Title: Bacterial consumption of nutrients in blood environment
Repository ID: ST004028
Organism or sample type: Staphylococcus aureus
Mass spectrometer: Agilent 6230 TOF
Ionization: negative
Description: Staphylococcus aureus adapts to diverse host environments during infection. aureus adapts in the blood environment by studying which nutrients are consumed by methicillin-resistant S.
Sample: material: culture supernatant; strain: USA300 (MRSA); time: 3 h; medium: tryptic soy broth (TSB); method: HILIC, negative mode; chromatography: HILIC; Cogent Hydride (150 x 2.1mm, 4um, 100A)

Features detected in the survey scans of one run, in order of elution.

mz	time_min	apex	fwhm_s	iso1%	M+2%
495.140	1.70	3.6e4	4	30	53
460.998	1.70	2.1e4	8	-	-
1057.884	1.70	2.1e4	15	-	-
496.071	1.70	1.8e4	5	-	-
381.061	1.70	1.6e4	5	-	-
585.117	1.70	1.6e4	4	-	-
1056.931	1.70	1.5e4	8	-	-
278.040	1.70	1.4e4	9	-	-
569.170	1.70	1.4e4	4	-	-
380.041	1.70	1.3e4	4	-	-
678.933	1.70	1.1e4	5	-	-
482.059	1.70	1.0e4	4	-	-
569.244	1.70	9.4e3	9	-	-
578.206	1.70	8.6e3	6	-	-
475.014	1.72	2.6e4	9	-	-
363.105	1.72	2.5e4	9	-	-
719.081	1.72	2.2e4	7	-	-
537.140	1.72	1.9e4	9	-	-
703.227	1.72	1.9e4	5	42	-
717.241	1.72	1.6e4	6	-	-
685.297	1.72	1.4e4	4	-	-
839.040	1.72	1.4e4	4	-	-
705.066	1.72	1.3e4	5	-	-
733.098	1.72	1.2e4	5	-	-
635.122	1.72	1.2e4	5	-	-
294.004	1.72	1.2e4	6	-	-
607.092	1.72	9.8e3	5	-	-
581.163	1.72	9.6e3	4	-	-
580.957	1.72	8.2e3	4	-	-
147.037	1.72	6.7e3	5	-	-
175.982	1.72	6.1e3	5	-	-
315.038	1.73	3.1e4	8	-	-
479.197	1.73	3.0e4	5	-	-
465.173	1.73	3.0e4	6	-	-
155.864	1.73	2.3e4	13	-	-
209.807	1.73	2.1e4	13	-	-
503.166	1.73	1.9e4	5	-	-
621.107	1.73	1.9e4	6	-	-
489.149	1.73	1.1e4	4	-	-
741.063	1.73	9.2e3	4	-	-
156.923	1.73	8.1e3	10	-	-
832.273	1.73	7.2e3	4	-	-
231.097	1.75	5.4e4	6	-	-
153.867	1.75	3.5e4	15	-	-
301.022	1.75	2.6e4	12	-	-
549.185	1.75	2.4e4	4	-	-
715.278	1.75	2.3e4	8	36	-
187.018	1.75	2.2e4	6	-	-
600.249	1.75	2.1e4	10	-	-
433.183	1.75	2.0e4	12	-	-
336.050	1.75	1.8e4	10	-	-
466.158	1.75	1.8e4	6	-	-
207.810	1.75	1.7e4	12	-	-
193.068	1.75	1.7e4	7	-	-
349.125	1.75	1.7e4	5	-	-
597.286	1.75	1.6e4	7	-	-
630.194	1.75	1.5e4	4	-	-
211.804	1.75	1.1e4	11	-	-
84.976	1.75	1.1e4	16	-	-
457.165	1.77	5.3e4	4	-	-
437.141	1.77	4.7e4	6	-	-
261.104	1.77	4.2e4	5	-	-
478.208	1.77	3.6e4	7	-	-
431.176	1.77	3.0e4	5	-	-
255.055	1.77	3.0e4	6	-	-
491.178	1.77	2.9e4	4	-	-
298.138	1.77	2.8e4	6	-	-
464.191	1.77	2.7e4	6	-	-
411.158	1.77	2.3e4	4	-	-
287.006	1.77	1.6e4	7	-	-
346.111	1.77	1.4e4	5	-	-
439.136	1.77	1.4e4	6	-	-
480.176	1.77	1.0e4	6	-	-
217.078	1.78	4.8e4	7	-	-
508.214	1.78	4.0e4	5	-	-
322.098	1.78	3.5e4	5	-	-
417.160	1.78	3.1e4	4	-	-
484.205	1.78	2.6e4	4	-	-
427.185	1.78	2.3e4	5	-	-
201.801	1.78	2.1e4	6	-	-
627.293	1.78	1.7e4	4	-	-
202.092	1.78	1.7e4	4	-	-
462.027	1.78	1.6e4	5	-	-
162.838	1.78	1.6e4	8	-	-
504.210	1.78	1.5e4	6	-	-
185.021	1.80	5.2e4	15	-	-
429.160	1.80	3.9e4	8	-	-
1053.871	1.80	3.1e4	15	-	-
419.167	1.80	2.3e4	5	-	-
290.086	1.80	2.2e4	5	-	-
374.146	1.80	2.2e4	5	-	-
796.312	1.80	1.7e4	4	-	-
96.921	1.80	1.5e4	5	-	-
265.059	1.81	5.3e4	5	-	-
424.137	1.81	5.1e4	6	-	-
259.029	1.81	2.1e4	5	-	-
601.251	1.81	1.1e4	14	-	-
708.215	1.81	9.0e3	4	-	-
935.338	1.83	5.3e4	3	44	-
404.995	1.83	4.6e4	3	-	-
844.239	1.83	3.8e4	3	-	-
599.124	1.83	3.4e4	6	-	-
319.045	1.83	3.3e4	3	-	-
555.169	1.83	3.1e4	7	-	-
330.050	1.83	2.7e4	4	-	-
856.226	1.83	2.6e4	4	39	-
953.348	1.83	2.2e4	3	49	-
417.011	1.83	1.9e4	9	-	-
356.061	1.83	1.8e4	7	-	-
605.166	1.83	1.4e4	5	-	-
124.959	1.83	1.1e4	8	-	-
686.174	1.85	4.3e4	6	33	-
620.930	1.85	3.6e4	4	-	-
453.034	1.85	2.9e4	4	-	-
382.100	1.85	2.5e4	7	-	-
316.035	1.85	2.1e4	16	-	-
613.142	1.85	1.5e4	5	-	-
287.002	1.85	1.1e4	6	-	-
698.226	1.86	3.3e4	7	44	-
386.034	1.86	3.3e4	11	-	-
1090.243	1.86	2.4e4	6	43	-
541.155	1.86	2.3e4	12	-	-
436.146	1.86	1.8e4	13	-	-
133.923	1.86	1.5e4	11	-	-
670.172	1.86	1.5e4	8	-	-
796.207	1.86	1.1e4	5	-	-
534.127	1.86	9.1e3	6	-	-
738.218	1.86	7.2e3	4	-	-
992.267	1.88	4.2e4	7	43	16
360.033	1.88	4.0e4	9	-	-
238.986	1.88	3.8e4	12	-	-
115.920	1.88	3.1e4	11	-	-
568.163	1.88	2.2e4	10	47	-
585.107	1.88	2.1e4	6	-	-
511.164	1.88	2.1e4	6	-	-
444.090	1.88	1.7e4	8	-	-
407.133	1.88	1.5e4	8	-	-
733.237	1.88	1.4e4	6	44	-
658.173	1.88	1.4e4	8	-	-
423.026	1.88	1.3e4	5	-	-
375.108	1.88	1.3e4	12	-	-
383.099	1.88	1.2e4	7	-	-
474.107	1.88	1.2e4	6	-	-
537.108	1.88	1.1e4	5	-	-
491.230	1.88	9.7e3	8	-	-
362.026	1.88	9.5e3	11	-	-
601.171	1.88	9.4e3	4	-	-
398.067	1.88	9.1e3	7	-	-
742.038	1.88	8.8e3	5	-	-
1112.225	1.88	7.9e3	5	-	-
521.200	1.88	7.8e3	5	-	-
614.156	1.88	7.3e3	5	-	-
266.968	1.88	7.1e3	11	-	-
1014.142	1.88	6.8e3	4	-	-
684.207	1.88	6.6e3	6	-	-
114.932	1.90	3.3e4	14	-	-
501.138	1.90	2.5e4	10	-	-
1065.925	1.90	2.4e4	10	39	-
210.032	1.90	1.2e4	12	-	-
526.126	1.90	1.1e4	5	-	-
130.928	1.90	8.0e3	10	-	-
234.985	1.90	7.8e3	6	-	-
460.102	1.90	7.7e3	8	-	-
596.213	1.90	7.3e3	10	-	-
514.115	1.90	6.8e3	9	-	-
458.013	1.90	6.7e3	7	-	-
343.027	1.91	4.4e4	6	18	-
409.144	1.91	4.4e4	14	24	-
142.928	1.91	1.9e4	11	-	-
642.971	1.91	1.8e4	10	-	-
264.947	1.91	1.3e4	5	-	-
267.058	1.91	1.2e4	7	-	-
439.123	1.91	1.2e4	6	-	-
366.060	1.91	1.1e4	7	-	-
447.021	1.91	7.8e3	9	-	-
782.349	1.91	7.2e3	6	-	-
468.076	1.91	7.2e3	8	-	-
363.112	1.91	6.4e3	8	-	-
283.032	1.93	4.4e4	9	13	-
388.063	1.93	4.0e4	13	-	-
523.013	1.93	3.9e4	9	-	-
381.012	1.93	3.2e4	8	-	-
565.187	1.93	2.4e4	10	-	-
497.161	1.93	2.2e4	12	32	-
459.171	1.93	2.1e4	5	25	-
544.995	1.93	2.1e4	10	-	-
455.086	1.93	2.1e4	11	-	-
889.069	1.93	1.6e4	11	24	-
437.048	1.93	1.5e4	11	-	-
146.922	1.93	1.3e4	11	-	-
185.055	1.93	1.3e4	7	-	-
573.151	1.93	1.2e4	6	-	-
557.137	1.93	1.2e4	7	-	-
268.989	1.93	9.9e3	9	-	-
223.042	1.93	9.5e3	6	-	-
137.968	1.93	9.3e3	10	-	-
473.093	1.93	8.9e3	7	-	-
656.212	1.93	8.1e3	11	-	-
723.277	1.93	7.9e3	8	-	-
290.086	1.93	7.9e3	15	-	-
113.935	1.93	7.7e3	12	-	-
479.025	1.93	6.7e3	7	-	-
612.194	1.93	6.7e3	12	-	-
285.046	1.93	6.7e3	6	-	-
644.168	1.93	6.2e3	8	-	-
513.147	1.93	6.2e3	6	-	-
671.135	1.95	5.0e4	9	-	-
510.086	1.95	3.4e4	9	-	-
517.132	1.95	2.6e4	9	30	-
647.064	1.95	2.3e4	8	25	-
567.146	1.95	2.2e4	14	-	-
602.196	1.95	2.0e4	14	37	-
454.108	1.95	1.8e4	6	-	-
683.285	1.95	1.7e4	6	33	-
1056.963	1.95	1.5e4	11	-	-
1158.987	1.95	1.4e4	13	40	-
463.087	1.95	1.1e4	10	-	-
272.923	1.95	8.6e3	15	-	-
416.108	1.95	7.7e3	8	-	-
127.002	1.95	6.1e3	4	-	-
1027.363	1.96	1.2e4	9	56	-
445.156	1.96	1.2e4	6	-	-
624.206	1.96	9.2e3	15	-	-
323.061	1.96	9.0e3	10	-	-
365.045	1.96	6.4e3	11	-	-
424.161	1.96	6.2e3	13	-	-
1005.381	1.98	5.4e4	8	53	16
1125.340	1.98	3.9e4	9	52	19
987.045	1.98	2.4e4	14	28	-
554.175	1.98	1.9e4	10	-	-
329.011	1.98	1.6e4	7	-	-
352.889	1.98	1.3e4	17	-	-
252.951	1.98	1.2e4	14	-	-
282.962	1.98	9.4e3	13	-	-
251.043	1.98	9.3e3	9	-	-
187.000	2.00	3.3e4	30	-	-
527.173	2.00	2.0e4	14	31	-
334.879	2.00	1.2e4	34	-	-
252.953	2.00	1.1e4	9	-	-
669.269	2.00	8.7e3	7	54	-
414.866	2.00	6.6e3	5	-	-
233.946	2.01	4.3e4	34	-	-
747.129	2.01	3.4e4	12	27	-
891.385	2.01	1.2e4	12	50	-
432.855	2.01	8.1e3	32	-	-
335.961	2.03	2.4e4	33	-	-
1085.023	2.03	1.8e4	16	30	18
725.240	2.03	1.1e4	17	36	-
431.140	2.03	8.7e3	9	-	-
225.063	2.03	7.6e3	13	-	-
965.064	2.05	2.1e4	12	-	-
466.062	2.05	1.2e4	11	-	-
1183.000	2.05	6.6e3	14	-	-
368.086	2.06	9.6e3	11	-	-
454.135	2.08	8.0e3	10	-	-
443.089	2.08	7.3e3	18	-	-
749.299	2.08	6.4e3	11	51	-
666.234	2.08	6.1e3	12	-	-
628.956	2.11	4.5e4	12	13	7
453.137	2.11	3.5e4	10	-	-
582.183	2.11	1.9e4	24	-	-
606.974	2.11	1.2e4	12	-	-
469.100	2.11	1.1e4	15	-	-
442.088	2.13	3.4e4	25	-	-
530.979	2.13	2.2e4	14	-	-
489.184	2.13	1.2e4	9	-	-
726.932	2.13	9.0e3	10	-	-
777.240	2.13	8.9e3	12	37	-
846.892	2.13	8.5e3	12	-	-
566.221	2.16	1.2e4	10	31	-
143.977	2.16	9.5e3	29	-	-
571.130	2.18	1.2e4	27	-	-
422.008	2.18	1.2e4	34	28	-
635.175	2.18	8.6e3	13	37	-
250.971	2.18	8.4e3	42	-	-
308.939	2.18	6.1e3	44	-	-
608.834	2.20	2.9e4	30	-	-
586.853	2.20	2.4e4	27	-	-
483.147	2.20	1.5e4	24	-	-
518.981	2.20	1.3e4	18	-	-
638.940	2.20	1.1e4	19	-	-
414.877	2.21	1.1e4	18	-	-
632.791	2.21	7.5e3	21	-	-
1021.622	2.21	6.1e3	8	-	-
648.061	2.23	1.0e4	13	-	-
550.083	2.25	5.2e4	13	-	-
467.153	2.25	3.1e4	14	21	-
768.018	2.25	2.2e4	12	-	-
565.131	2.25	2.0e4	15	27	-
670.040	2.25	1.5e4	13	-	-
354.124	2.25	9.9e3	14	-	-
634.185	2.25	6.5e3	14	-	-
788.192	2.26	1.6e4	10	32	-
1126.083	2.26	1.0e4	10	35	-
985.954	2.26	6.3e3	14	-	-
908.149	2.28	3.0e4	10	29	15
810.171	2.28	2.0e4	10	27	-
513.157	2.28	1.9e4	17	-	-
1006.127	2.28	1.6e4	11	30	-
514.152	2.28	6.4e3	11	-	-
596.191	2.28	6.4e3	21	40	-
494.254	2.31	7.9e3	8	-	-
224.865	2.33	4.9e4	26	5	20
98.973	2.33	1.2e4	69	-	-
621.157	2.35	3.5e4	14	32	10
624.191	2.35	1.6e4	21	-	-
398.095	2.35	1.4e4	14	-	-
689.125	2.35	1.4e4	9	-	-
496.073	2.35	1.3e4	14	-	-
839.092	2.35	8.2e3	15	-	-
809.082	2.36	4.0e4	11	25	11
711.105	2.36	2.5e4	10	25	-
1115.949	2.36	1.4e4	37	-	-
929.040	2.36	9.2e3	11	-	-
439.121	2.36	9.1e3	12	-	-
741.118	2.36	7.6e3	13	34	-
907.059	2.38	1.7e4	12	-	-
1027.016	2.38	1.5e4	11	-	-
1124.996	2.38	9.2e3	11	-	-
1015.378	2.38	7.7e3	16	-	-
608.194	2.40	1.6e4	12	31	-
395.190	2.40	1.4e4	11	23	-
537.101	2.40	9.7e3	11	-	-
851.211	2.41	6.5e3	22	47	-
1135.337	2.45	1.4e4	14	52	20
490.880	2.45	6.8e3	29	-	-
1069.146	2.45	6.2e3	20	46	-
826.770	2.46	2.3e4	26	-	-
873.192	2.46	1.7e4	21	36	-
766.791	2.46	9.3e3	20	-	-
924.748	2.46	6.3e3	24	-	-
583.198	2.48	1.8e4	19	-	-
1037.367	2.48	8.5e3	11	-	-
384.080	2.50	5.1e4	15	-	-
747.236	2.50	2.7e4	14	36	14
482.057	2.50	2.7e4	18	-	-
668.815	2.50	2.7e4	14	15	-
971.169	2.50	1.8e4	19	36	-
717.803	2.50	1.8e4	15	-	-
551.121	2.50	1.7e4	9	-	-
777.782	2.50	1.4e4	13	22	-
965.171	2.50	9.6e3	13	-	-
867.194	2.50	9.3e3	13	31	-
821.429	2.50	9.1e3	15	25	-
632.812	2.50	6.9e3	20	-	-
543.134	2.51	1.5e4	18	32	-
513.124	2.51	9.1e3	10	-	-
672.177	2.51	9.1e3	16	39	-
1091.126	2.51	8.0e3	14	-	-
686.331	2.51	6.7e3	9	-	-
603.118	2.51	6.6e3	9	-	-
505.143	2.53	4.6e4	10	22	8
619.826	2.53	1.8e4	13	17	-
651.096	2.53	1.1e4	29	-	-
414.882	2.53	9.0e3	12	-	-
649.258	2.55	4.8e4	15	35	9
453.137	2.55	3.6e4	12	20	-
655.246	2.55	3.1e4	16	32	-
652.222	2.55	2.8e4	13	46	-
848.752	2.55	2.3e4	16	-	-
510.159	2.55	2.3e4	21	-	-
655.966	2.55	1.6e4	16	-	-
468.042	2.55	1.2e4	17	-	-
946.728	2.55	1.1e4	15	-	-
492.078	2.55	9.3e3	13	-	-
719.257	2.55	8.2e3	11	-	-
570.838	2.55	6.7e3	12	-	-
523.179	2.56	3.9e4	24	-	-
394.101	2.56	1.4e4	12	-	-
551.281	2.56	8.9e3	14	39	-
739.785	2.56	8.2e3	11	-	-
784.308	2.56	7.2e3	11	50	-
837.762	2.56	7.0e3	10	-	-
873.902	2.56	6.5e3	12	-	-
608.166	2.56	6.4e3	15	-	-
375.009	2.58	4.6e4	11	-	-
519.158	2.58	2.5e4	11	-	-
679.805	2.58	1.6e4	12	-	-
469.103	2.60	2.9e4	14	-	-
536.008	2.60	2.7e4	15	-	-
512.071	2.60	2.3e4	14	-	-
323.029	2.60	2.1e4	15	-	-
336.886	2.60	2.0e4	45	-	-
345.020	2.60	1.9e4	14	-	-
578.195	2.60	1.6e4	14	-	-
62.964	2.60	1.5e4	35	-	-
557.990	2.60	1.2e4	17	-	-
584.192	2.60	1.0e4	17	-	-
775.925	2.60	8.5e3	14	-	-
788.773	2.60	8.3e3	9	-	-
179.054	2.61	3.9e4	17	-	-
750.775	2.61	3.1e4	18	-	-
546.205	2.61	2.5e4	9	24	-
216.927	2.61	2.5e4	48	-	-
652.798	2.61	2.5e4	28	-	-
365.048	2.61	2.2e4	15	-	-
524.178	2.61	1.6e4	26	-	-
402.995	2.61	1.2e4	17	-	-
377.054	2.61	1.1e4	16	-	-
816.342	2.61	1.0e4	7	-	-
